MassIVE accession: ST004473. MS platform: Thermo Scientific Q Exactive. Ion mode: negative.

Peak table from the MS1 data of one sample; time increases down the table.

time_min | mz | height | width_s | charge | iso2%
17.28 | 753.937 | 2.2e5 | 6 | - | -
17.28 | 698.997 | 2.0e5 | 4 | - | -
17.28 | 648.976 | 1.9e5 | 4 | - | -
17.29 | 652.437 | 2.6e5 | 5 | - | -
17.29 | 811.950 | 1.8e5 | 3 | - | -
17.29 | 686.961 | 1.8e5 | 14 | - | -
17.29 | 140.799 | 1.6e5 | 9 | - | -
17.29 | 212.091 | 1.5e5 | 3 | - | -
17.29 | 604.957 | 2.5e5 | 3 | - | -
17.29 | 484.467 | 1.7e5 | 10 | - | -
17.30 | 99.038 | 2.5e5 | 24 | - | -
17.30 | 521.967 | 2.4e5 | 11 | - | -
17.30 | 909.925 | 1.9e5 | 13 | - | -
17.30 | 513.988 | 1.7e5 | 3 | - | -
17.31 | 582.981 | 3.8e5 | 9 | - | -
17.31 | 330.989 | 2.8e5 | 17 | - | -
17.31 | 568.010 | 2.6e5 | 3 | - | -
17.31 | 422.968 | 2.4e5 | 11 | - | -
17.32 | 603.974 | 2.1e5 | 3 | - | -
17.32 | 226.028 | 1.8e5 | 5 | - | -
17.32 | 636.464 | 1.7e5 | 4 | - | -
17.33 | 574.951 | 1.9e5 | 6 | - | -
17.33 | 677.466 | 1.8e5 | 6 | - | -
17.33 | 701.456 | 1.8e5 | 6 | - | -
17.34 | 804.954 | 3.4e5 | 4 | - | -
17.34 | 525.469 | 2.8e5 | 17 | - | -
17.34 | 340.990 | 2.4e5 | 2 | - | -
17.34 | 775.442 | 2.3e5 | 7 | - | -
17.34 | 365.964 | 1.9e5 | 6 | - | -
17.34 | 264.008 | 1.7e5 | 2 | - | -
17.34 | 546.962 | 1.6e5 | 5 | - | -
17.34 | 614.929 | 1.6e5 | 4 | - | -
17.35 | 119.035 | 3.9e5 | 12 | - | -
17.35 | 566.471 | 3.8e5 | 3 | - | -
17.35 | 616.986 | 3.0e5 | 12 | - | -
17.35 | 664.984 | 2.9e5 | 10 | - | -
17.35 | 225.994 | 2.7e5 | 4 | - | -
17.35 | 563.957 | 2.6e5 | 3 | - | -
17.35 | 905.987 | 2.5e5 | 2 | - | -
17.35 | 180.041 | 1.7e5 | 4 | - | -
17.35 | 140.009 | 1.7e5 | 3 | - | -
17.35 | 374.014 | 9.3e4 | 4 | - | -
17.35 | 304.963 | 7.0e4 | 4 | - | -
17.36 | 659.953 | 4.2e5 | 14 | - | -
17.36 | 469.357 | 3.9e5 | 16 | - | -
17.36 | 717.018 | 3.5e5 | 16 | - | -
17.36 | 628.966 | 3.1e5 | 20 | - | -
17.36 | 813.016 | 3.0e5 | 14 | - | -
17.36 | 950.928 | 3.0e5 | 11 | - | -
17.36 | 345.222 | 3.0e5 | 22 | - | -
17.36 | 98.975 | 2.8e5 | 24 | - | -
17.36 | 181.088 | 2.8e5 | 22 | - | -
17.36 | 599.456 | 2.7e5 | 15 | - | -
17.36 | 796.957 | 2.5e5 | 2 | - | -
17.36 | 582.968 | 2.2e5 | 4 | - | -
17.36 | 799.969 | 2.2e5 | 3 | - | -
17.36 | 729.948 | 1.7e5 | 3 | - | -
17.36 | 577.976 | 1.4e5 | 5 | - | -
17.36 | 280.979 | 9.7e4 | 9 | - | -
17.37 | 82.003 | 3.1e5 | 8 | - | -
17.37 | 742.958 | 2.8e5 | 8 | - | -
17.37 | 390.001 | 2.7e5 | 14 | - | -
17.37 | 811.949 | 2.2e5 | 3 | - | -
17.37 | 787.989 | 1.6e5 | 6 | - | -
17.38 | 956.489 | 3.8e5 | 8 | - | -
17.38 | 614.959 | 2.1e5 | 6 | - | -
17.38 | 426.738 | 1.8e5 | 13 | - | -
17.39 | 862.505 | 4.2e5 | 10 | - | -
17.39 | 674.981 | 3.1e5 | 8 | - | -
17.40 | 966.959 | 3.7e5 | 12 | - | -
17.40 | 717.967 | 3.7e5 | 13 | - | -
17.40 | 714.956 | 3.4e5 | 15 | - | -
17.40 | 599.958 | 3.4e5 | 3 | - | -
17.40 | 413.003 | 3.1e5 | 4 | - | -
17.40 | 685.976 | 3.0e5 | 5 | - | -
17.40 | 642.982 | 2.9e5 | 6 | - | -
17.40 | 824.961 | 2.9e5 | 11 | - | -
17.40 | 644.974 | 2.4e5 | 7 | - | -
17.40 | 478.975 | 2.3e5 | 16 | - | -
17.40 | 753.937 | 1.7e5 | 3 | - | -
17.40 | 715.539 | 8.4e4 | 3 | - | -
17.41 | 669.967 | 4.0e5 | 8 | - | -
17.41 | 705.986 | 2.9e5 | 10 | - | -
17.41 | 550.623 | 2.5e5 | 8 | - | -
17.41 | 262.878 | 2.5e5 | 21 | - | -
17.41 | 697.955 | 2.2e5 | 3 | - | -
17.41 | 677.496 | 2.1e5 | 4 | - | -
17.41 | 574.554 | 1.2e5 | 4 | - | -
17.41 | 157.087 | 9.1e4 | 6 | - | -
17.42 | 689.475 | 3.1e5 | 7 | - | -
17.42 | 389.006 | 3.0e5 | 9 | - | -
17.42 | 623.982 | 3.0e5 | 20 | - | -
17.42 | 604.516 | 2.6e5 | 9 | - | -
17.42 | 717.995 | 2.2e5 | 8 | - | -
17.42 | 968.967 | 2.2e5 | 6 | - | -
17.42 | 715.982 | 2.0e5 | 9 | - | -
17.42 | 292.003 | 1.9e5 | 12 | - | -
17.42 | 846.454 | 1.8e5 | 6 | - | -
17.43 | 838.044 | 4.0e5 | 6 | - | -
17.43 | 905.010 | 3.9e5 | 9 | - | -
17.43 | 710.968 | 2.7e5 | 15 | - | -
17.43 | 562.970 | 2.6e5 | 6 | - | -
17.43 | 962.049 | 2.5e5 | 7 | - | -
17.43 | 374.006 | 2.5e5 | 5 | - | -
17.43 | 592.977 | 2.3e5 | 7 | - | -
17.43 | 673.028 | 4.2e5 | 17 | - | -
17.43 | 756.041 | 4.1e5 | 3 | - | -
17.43 | 345.219 | 3.6e5 | 21 | - | -
17.43 | 985.510 | 3.0e5 | 4 | 2 | -
17.43 | 619.020 | 3.0e5 | 9 | - | -
17.43 | 932.026 | 3.0e5 | 5 | 2 | -
17.43 | 942.998 | 2.5e5 | 12 | - | -
17.43 | 897.497 | 2.3e5 | 12 | - | -
17.43 | 650.013 | 1.6e5 | 4 | - | -
17.43 | 138.988 | 1.6e5 | 10 | - | -
17.44 | 967.968 | 4.2e5 | 11 | 2 | -
17.44 | 927.467 | 4.0e5 | 8 | 2 | -
17.44 | 823.007 | 3.7e5 | 7 | - | -
17.44 | 603.972 | 3.5e5 | 10 | - | -
17.44 | 224.015 | 3.3e5 | 34 | - | -
17.44 | 128.005 | 3.2e5 | 26 | - | -
17.44 | 180.932 | 3.1e5 | 24 | - | -
17.44 | 782.958 | 2.7e5 | 4 | - | -
17.44 | 915.987 | 2.5e5 | 8 | - | -
17.44 | 734.441 | 2.3e5 | 8 | - | -
17.44 | 541.966 | 2.0e5 | 12 | - | -
17.44 | 427.300 | 1.8e5 | 19 | - | -
17.44 | 226.028 | 1.8e5 | 5 | - | -
17.44 | 864.960 | 1.5e5 | 9 | - | -
17.45 | 633.979 | 3.7e5 | 4 | - | -
17.45 | 770.977 | 3.7e5 | 4 | 2 | -
17.45 | 944.007 | 3.7e5 | 10 | 2 | -
17.45 | 648.474 | 3.5e5 | 11 | - | -
17.45 | 560.978 | 3.5e5 | 6 | - | -
17.45 | 891.026 | 3.4e5 | 8 | 2 | -
17.45 | 344.813 | 3.4e5 | 21 | - | -
17.45 | 730.477 | 3.3e5 | 6 | - | -
17.45 | 973.028 | 2.5e5 | 4 | - | -
17.45 | 823.985 | 2.3e5 | 6 | - | -
17.45 | 620.968 | 1.8e5 | 5 | - | -
17.45 | 691.185 | 8.7e4 | 7 | - | -
17.46 | 903.506 | 3.9e5 | 6 | - | -
17.46 | 722.949 | 3.8e5 | 3 | - | -
17.46 | 563.013 | 3.5e5 | 8 | - | -
17.46 | 472.037 | 3.2e5 | 12 | - | -
17.46 | 263.149 | 2.8e5 | 22 | - | -
17.46 | 623.969 | 2.8e5 | 4 | - | -
17.46 | 551.445 | 2.7e5 | 10 | - | -
17.46 | 996.990 | 2.3e5 | 4 | - | -
17.46 | 799.969 | 2.2e5 | 3 | - | -
17.46 | 493.340 | 8.4e4 | 10 | - | -
17.47 | 618.951 | 4.1e5 | 6 | - | -
17.47 | 710.982 | 3.6e5 | 11 | - | -
17.47 | 144.024 | 3.5e5 | 28 | - | -
17.47 | 210.000 | 3.3e5 | 7 | - | -
17.47 | 551.975 | 3.2e5 | 4 | - | -
17.47 | 344.810 | 3.2e5 | 20 | - | -
17.47 | 587.964 | 3.0e5 | 7 | - | -
17.47 | 816.443 | 2.7e5 | 10 | - | -
17.47 | 493.492 | 2.3e5 | 13 | - | -
17.47 | 905.986 | 1.7e5 | 4 | - | -
17.48 | 741.956 | 4.2e5 | 9 | - | -
17.48 | 692.974 | 2.4e5 | 9 | - | -
17.48 | 918.979 | 2.3e5 | 6 | - | -
17.48 | 640.947 | 2.3e5 | 5 | - | -
17.48 | 729.947 | 2.1e5 | 4 | - | -
17.48 | 660.454 | 1.7e5 | 3 | 2 | -
17.48 | 860.939 | 1.5e5 | 3 | - | -
17.49 | 554.015 | 4.2e5 | 17 | - | -
17.49 | 615.953 | 2.8e5 | 4 | - | -
17.49 | 171.027 | 2.3e5 | 3 | - | -
17.49 | 283.961 | 2.0e5 | 10 | - | -
17.49 | 130.060 | 1.6e5 | 16 | - | -
17.49 | 427.302 | 1.6e5 | 6 | - | -
17.49 | 573.957 | 1.6e5 | 3 | - | -
17.49 | 648.974 | 1.5e5 | 4 | - | -
17.50 | 604.958 | 1.7e5 | 4 | - | -
17.51 | 180.038 | 2.4e5 | 4 | - | -
17.51 | 563.957 | 2.4e5 | 3 | - | -
17.51 | 541.979 | 2.0e5 | 3 | - | -
17.51 | 322.001 | 2.0e5 | 5 | - | -
17.51 | 404.998 | 1.9e5 | 2 | - | -
17.51 | 120.020 | 1.9e5 | 8 | - | -
17.51 | 245.997 | 1.7e5 | 7 | - | -
17.51 | 322.995 | 1.5e5 | 9 | - | -
17.51 | 565.940 | 1.1e5 | 4 | - | -
17.52 | 524.996 | 4.2e5 | 5 | - | -
17.52 | 451.983 | 4.1e5 | 8 | - | -
17.52 | 475.950 | 3.5e5 | 6 | - | -
17.52 | 610.936 | 3.5e5 | 6 | - | -
17.52 | 536.948 | 3.5e5 | 8 | - | -
17.52 | 553.960 | 2.9e5 | 4 | - | -
17.52 | 569.934 | 2.8e5 | 4 | - | -
17.52 | 696.932 | 2.8e5 | 4 | - | -
17.52 | 346.011 | 2.7e5 | 32 | - | -
17.52 | 712.964 | 2.6e5 | 3 | - | -
17.52 | 561.976 | 2.3e5 | 4 | - | -
17.52 | 606.942 | 2.1e5 | 4 | - | -
17.52 | 197.049 | 2.0e5 | 4 | - | -
17.52 | 682.938 | 1.8e5 | 4 | - | -
